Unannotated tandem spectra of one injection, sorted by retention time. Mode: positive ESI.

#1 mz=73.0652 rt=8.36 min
m/z	Int.
50.6387	199
54.7664	149
57.0363	135
73.0652	999

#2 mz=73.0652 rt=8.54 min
m/z	Int.
52.5572	109
55.3441	132
56.0501	194
59.4135	99
60.1820	108
73.0652	999

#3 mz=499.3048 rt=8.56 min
m/z	Int.
159.0912	227
171.0919	36
183.0910	41
185.1070	206
197.1067	88
198.1135	76
201.1019	147
228.0580	69
243.1495	42
255.1485	43
340.1802	36
381.1956	36
427.2491	999
428.1570	88
428.2524	195
441.2609	66
499.3090	66

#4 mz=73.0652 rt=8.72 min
m/z	Int.
56.0502	205
64.4159	112
64.8130	115
64.9131	147
73.0653	999

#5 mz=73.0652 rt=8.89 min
m/z	Int.
56.0501	146
60.5447	96
63.6090	94
73.0652	999

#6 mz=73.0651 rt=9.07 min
m/z	Int.
60.4042	142
73.0652	999

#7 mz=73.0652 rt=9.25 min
m/z	Int.
56.0502	156
58.9955	115
73.0652	999

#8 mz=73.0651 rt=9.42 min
m/z	Int.
57.6607	128
62.8515	144
63.9565	133
64.5467	164
73.0652	999

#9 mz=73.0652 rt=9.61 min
m/z	Int.
51.6431	138
53.0826	122
56.0501	226
57.2165	111
57.3910	116
58.3049	146
62.8119	125
70.9916	136
73.0651	999

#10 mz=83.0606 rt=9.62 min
m/z	Int.
55.0548	506
56.0500	999
74.0969	376
83.0606	389

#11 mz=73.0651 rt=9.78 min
m/z	Int.
62.6963	204
73.0654	999

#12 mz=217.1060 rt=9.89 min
m/z	Int.
50.9097	33
55.0549	41
56.0563	33
60.9187	42
69.0703	356
83.0495	169
89.0599	55
93.0706	42
111.0441	598
111.1167	323
119.0855	49
125.0961	71
127.0750	46
129.0546	64
155.0698	900
173.0801	772
217.1047	999

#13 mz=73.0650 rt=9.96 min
m/z	Int.
73.0290	259
73.0654	999

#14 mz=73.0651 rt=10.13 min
m/z	Int.
53.4609	148
54.9493	153
55.0550	150
58.5469	164
63.8259	153
67.5503	163
73.0651	999

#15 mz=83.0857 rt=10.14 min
m/z	Int.
55.0549	527
56.0501	999
66.0982	487

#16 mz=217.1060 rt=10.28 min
m/z	Int.
55.0550	39
69.0702	262
83.0495	77
101.0595	78
107.0858	65
111.0446	323
111.1168	173
125.0960	132
155.0697	708
173.0804	617
217.1049	999

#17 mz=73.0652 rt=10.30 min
m/z	Int.
60.2634	199
60.5626	192
62.6921	196
73.0653	999

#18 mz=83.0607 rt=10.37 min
m/z	Int.
51.0697	430
55.0548	539
56.0500	502
65.0980	484
83.0608	999

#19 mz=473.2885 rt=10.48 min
m/z	Int.
81.0703	50
95.0860	38
109.1015	32
113.1469	27
119.0853	30
173.1317	29
183.0629	32
187.1109	999
188.1154	132
269.1904	63
315.1937	133

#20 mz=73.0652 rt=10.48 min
m/z	Int.
54.9350	207
56.0501	317
63.1375	247
65.0026	273
73.0651	999

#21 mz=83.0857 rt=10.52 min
m/z	Int.
55.0549	999
56.0501	535
57.9139	563
74.0132	645

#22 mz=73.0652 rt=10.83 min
m/z	Int.
56.0499	271
62.6912	238
66.0646	228
66.2830	273
71.5541	226
73.0652	999

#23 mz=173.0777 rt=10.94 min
m/z	Int.
67.0546	74
109.1011	139
131.0856	97
173.0778	999

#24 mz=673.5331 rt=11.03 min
m/z	Int.
75.0265	999
93.0369	243
117.0729	369
187.1100	21
267.1225	85
286.2180	135
304.2291	236
323.1836	74
328.2668	95
360.2367	21

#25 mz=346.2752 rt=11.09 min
m/z	Int.
75.0265	999
76.0260	29
93.0369	235
117.0729	225
230.2106	51
242.2289	46
260.2407	26
286.2188	502
287.2208	70
304.2291	509
305.2312	84

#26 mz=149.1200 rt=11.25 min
m/z	Int.
59.0498	489
65.0390	75
73.0652	999
121.0281	831

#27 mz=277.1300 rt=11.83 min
m/z	Int.
105.0184	44
114.0918	29
115.0390	177
129.0180	170
133.0492	81
153.8469	26
157.0489	999
158.0524	28

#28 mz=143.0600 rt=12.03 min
m/z	Int.
59.9302	73
69.0453	408
75.0265	163
143.0630	999

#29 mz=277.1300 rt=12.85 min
m/z	Int.
65.9226	26
72.9028	33
105.0181	40
111.0080	29
115.0390	201
115.8808	34
129.0179	181
133.0495	46
157.0492	999
224.7626	32

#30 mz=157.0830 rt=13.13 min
m/z	Int.
66.0081	53
69.4393	49
71.5927	48
76.3048	50
96.1859	76
98.7268	53
117.3409	59
121.7721	83
157.0831	999

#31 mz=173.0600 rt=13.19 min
m/z	Int.
105.0125	664
107.0704	763
115.9832	686
149.0233	999

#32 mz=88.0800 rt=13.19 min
m/z	Int.
61.9592	62
65.0656	61
70.0655	132
72.0448	82
88.0760	999

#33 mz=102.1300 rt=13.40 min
m/z	Int.
58.0657	91
61.9590	37
74.0968	108
102.1277	999

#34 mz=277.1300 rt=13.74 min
m/z	Int.
90.0248	37
105.0190	30
111.0081	38
115.0391	171
129.0179	203
133.0492	132
138.0085	28
157.0490	999
158.0519	46

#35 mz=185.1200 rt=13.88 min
m/z	Int.
69.0452	329
75.0265	435
93.0367	140
143.0630	999
144.0641	47
167.0992	542
168.1013	45
169.0784	58

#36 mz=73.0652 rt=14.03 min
m/z	Int.
56.0499	175
57.1568	172
58.0658	241
70.4603	154
73.0652	999

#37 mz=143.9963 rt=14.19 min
m/z	Int.
56.9655	125
61.0079	68
70.0131	416
79.0183	999
81.0147	21
84.9601	317
88.0234	470
100.1121	26
103.9557	88
121.9660	74

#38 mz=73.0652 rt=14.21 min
m/z	Int.
53.4201	209
73.0652	999

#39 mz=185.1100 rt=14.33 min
m/z	Int.
69.0453	45
74.9380	21
75.0265	70
84.9601	999
98.9615	98
99.9694	370
100.9672	21
102.9705	42
113.9638	21
114.9563	146
115.9640	151
116.9719	99
117.9797	547
121.1011	22
125.9861	326
127.9750	40
139.9875	75
143.0631	125
143.9585	185
143.9964	96
149.1324	24
161.9692	103
167.0984	74
185.1139	235

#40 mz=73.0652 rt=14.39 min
m/z	Int.
56.0500	356
56.8260	73
58.1895	82
73.0653	999

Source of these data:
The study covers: Bacteria, Fungi
Mass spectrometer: Q Exactive Plus
Material: building material coupon swab
Setting: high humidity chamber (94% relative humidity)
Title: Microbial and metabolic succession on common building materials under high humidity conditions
